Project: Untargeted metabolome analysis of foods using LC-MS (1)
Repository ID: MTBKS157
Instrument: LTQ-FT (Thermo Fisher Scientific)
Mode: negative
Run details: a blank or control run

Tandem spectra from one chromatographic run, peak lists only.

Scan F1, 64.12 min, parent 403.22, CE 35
(143.03,14)
(187.23,7)
(233.29,6)
(263.05,9)
(265.08,18)
(275.20,12)
(289.40,36)
(308.06,6)
(315.06,6)
(339.43,48)
(341.31,14)
(343.37,15)
(357.21,100)
(359.21,31)
(363.22,10)
(366.97,23)
(375.13,7)
(385.14,68)

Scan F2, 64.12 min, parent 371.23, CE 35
(245.38,4)
(269.24,4)
(325.08,10)
(326.83,14)
(327.54,7)
(329.28,4)
(353.22,100)
(355.18,4)
(356.10,3)
(360.56,4)

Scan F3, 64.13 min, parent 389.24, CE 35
(171.23,5)
(176.97,4)
(246.94,9)
(259.24,3)
(275.29,6)
(303.27,9)
(343.11,13)
(345.10,30)
(347.08,7)
(353.60,12)
(361.71,12)
(371.25,100)
(372.28,6)
(373.33,4)
(381.00,6)

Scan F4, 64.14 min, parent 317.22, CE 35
(299.21,100)

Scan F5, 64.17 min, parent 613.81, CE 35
(324.92,22)
(382.97,30)
(441.33,35)
(457.99,20)
(518.25,21)
(532.21,27)
(545.05,26)
(551.57,24)
(554.05,33)
(555.63,26)
(556.31,38)
(567.27,87)
(568.99,100)
(578.31,38)
(585.72,26)
(595.39,64)
(596.10,27)
(604.46,25)

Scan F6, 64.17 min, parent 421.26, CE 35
(180.79,18)
(219.29,29)
(275.14,15)
(285.10,16)
(293.09,22)
(307.90,24)
(331.08,22)
(337.25,16)
(339.45,47)
(353.10,30)
(357.11,50)
(361.26,15)
(375.17,100)
(376.03,15)
(376.92,49)
(383.34,13)
(386.46,32)
(403.31,13)

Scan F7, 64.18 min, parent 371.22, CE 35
(215.28,4)
(217.00,4)
(299.05,3)
(311.41,7)
(325.30,12)
(327.22,10)
(334.04,3)
(335.26,11)
(343.23,4)
(353.28,100)
(354.16,5)
(362.91,5)

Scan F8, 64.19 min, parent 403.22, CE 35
(159.08,6)
(185.38,10)
(289.24,10)
(303.20,21)
(315.07,18)
(317.48,7)
(323.05,7)
(339.39,19)
(345.19,7)
(349.39,16)
(357.19,60)
(359.31,26)
(366.16,11)
(367.26,27)
(378.66,7)
(385.29,100)
(387.25,9)
(403.33,8)

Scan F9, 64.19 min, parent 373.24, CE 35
(254.98,4)
(273.25,4)
(283.26,7)
(301.12,4)
(314.99,5)
(327.11,6)
(328.09,4)
(329.32,6)
(332.16,3)
(337.37,22)
(352.12,5)
(355.34,100)
(357.18,13)

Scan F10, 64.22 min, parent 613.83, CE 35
(215.10,31)
(237.12,23)
(285.83,33)
(336.14,32)
(411.12,77)
(459.45,20)
(469.14,24)
(493.14,45)
(518.06,32)
(523.86,60)
(542.15,47)
(550.20,62)
(567.99,50)
(568.88,78)
(577.72,15)
(595.08,100)
(596.22,72)
(613.78,51)

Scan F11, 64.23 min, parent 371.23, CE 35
(198.99,3)
(253.27,5)
(313.19,6)
(325.25,21)
(327.19,12)
(335.36,13)
(353.33,100)
(354.14,9)

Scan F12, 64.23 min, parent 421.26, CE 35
(187.14,15)
(226.98,10)
(263.15,14)
(304.96,16)
(325.37,25)
(325.99,33)
(339.36,30)
(343.34,17)
(353.16,69)
(357.34,100)
(363.34,28)
(374.86,15)
(375.46,15)
(377.15,47)
(384.05,13)
(401.25,17)
(403.27,84)
(405.14,15)

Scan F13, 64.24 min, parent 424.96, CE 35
(185.02,26)
(191.99,21)
(254.96,34)
(311.38,19)
(331.10,48)
(347.26,23)
(351.31,86)
(353.32,27)
(362.50,65)
(365.14,33)
(366.23,17)
(379.36,100)
(381.47,94)
(386.25,23)
(389.17,47)
(406.09,91)
(407.09,95)
(424.92,22)

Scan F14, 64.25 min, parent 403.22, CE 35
(233.14,16)
(261.13,20)
(273.08,27)
(275.11,11)
(309.50,11)
(317.27,21)
(322.86,11)
(329.36,13)
(339.32,64)
(344.58,15)
(357.25,100)
(358.80,33)
(359.60,34)
(367.24,30)
(369.16,21)
(375.26,14)
(385.40,67)
(386.25,14)

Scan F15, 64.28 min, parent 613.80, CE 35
(298.95,30)
(334.16,38)
(437.69,94)
(452.09,24)
(469.51,22)
(507.09,55)
(517.40,59)
(526.52,21)
(529.98,25)
(531.52,43)
(545.17,48)
(553.46,30)
(567.71,91)
(568.77,40)
(569.42,31)
(577.08,38)
(593.89,44)
(595.86,100)

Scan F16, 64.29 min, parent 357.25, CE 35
(198.98,7)
(200.14,4)
(257.22,6)
(295.22,4)
(297.31,5)
(299.32,5)
(311.04,13)
(313.26,6)
(337.22,4)
(339.40,100)
(340.48,8)
(341.33,15)

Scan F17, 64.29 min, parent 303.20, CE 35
(285.20,100)
(287.26,5)

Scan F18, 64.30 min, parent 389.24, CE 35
(215.18,21)
(229.02,11)
(247.01,16)
(253.13,8)
(259.29,18)
(261.18,8)
(275.22,13)
(293.00,17)
(303.21,15)
(309.55,7)
(327.37,13)
(329.23,7)
(343.17,42)
(345.34,11)
(345.99,15)
(353.15,34)
(371.22,100)
(371.98,18)

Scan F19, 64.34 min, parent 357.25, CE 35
(213.14,4)
(229.18,4)
(283.25,5)
(311.03,20)
(321.98,3)
(323.30,9)
(339.34,100)
(341.30,7)

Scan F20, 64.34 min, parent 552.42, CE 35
(221.85,100)
(354.28,25)
(395.66,21)
(405.30,40)
(455.82,20)
(456.47,28)
(472.46,23)
(473.41,25)
(484.42,36)
(485.03,21)
(494.94,23)
(506.09,58)
(514.39,24)
(516.35,50)
(519.95,66)
(526.61,22)
(534.87,25)
(552.67,26)

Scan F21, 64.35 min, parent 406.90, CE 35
(293.19,14)
(310.97,100)
(353.35,5)
(360.30,7)
(361.57,3)
(363.19,5)
(389.23,66)

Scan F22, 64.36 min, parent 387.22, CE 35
(170.88,5)
(214.14,7)
(231.16,3)
(292.19,3)
(313.41,9)
(325.47,6)
(329.36,6)
(333.30,15)
(341.16,40)
(343.05,12)
(344.22,4)
(351.25,30)
(369.19,100)
(370.05,8)
(371.20,7)

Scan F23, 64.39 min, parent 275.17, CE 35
(257.19,100)
(259.21,3)

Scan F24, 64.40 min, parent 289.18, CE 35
(271.21,100)

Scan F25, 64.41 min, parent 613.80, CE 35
(371.05,32)
(439.95,21)
(500.94,31)
(511.34,45)
(527.57,71)
(540.12,51)
(545.01,36)
(551.31,42)
(567.25,83)
(569.46,34)
(570.76,35)
(577.05,61)
(583.07,20)
(591.35,27)
(595.36,55)
(596.31,100)
(597.79,21)
(613.75,40)

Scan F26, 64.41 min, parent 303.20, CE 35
(285.23,100)

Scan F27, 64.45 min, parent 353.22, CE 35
(187.29,4)
(225.18,4)
(229.28,5)
(243.42,3)
(259.34,10)
(265.21,3)
(291.25,4)
(297.18,4)
(306.93,11)
(308.59,3)
(309.37,4)
(311.06,4)
(317.31,5)
(318.07,3)
(333.10,3)
(335.20,100)
(337.40,24)

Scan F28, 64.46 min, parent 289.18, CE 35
(271.30,100)
(273.23,4)

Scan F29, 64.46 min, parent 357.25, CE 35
(199.14,4)
(201.03,3)
(227.22,4)
(263.45,3)
(271.21,3)
(299.38,4)
(310.95,9)
(313.34,4)
(314.25,5)
(321.12,5)
(322.02,4)
(339.26,100)
(340.04,4)
(341.24,22)

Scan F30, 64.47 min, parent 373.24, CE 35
(158.09,3)
(243.00,3)
(259.29,4)
(273.21,4)
(301.34,4)
(313.08,3)
(315.19,5)
(327.06,14)
(329.10,3)
(337.34,15)
(344.06,4)
(354.69,8)
(355.29,100)
(357.33,5)
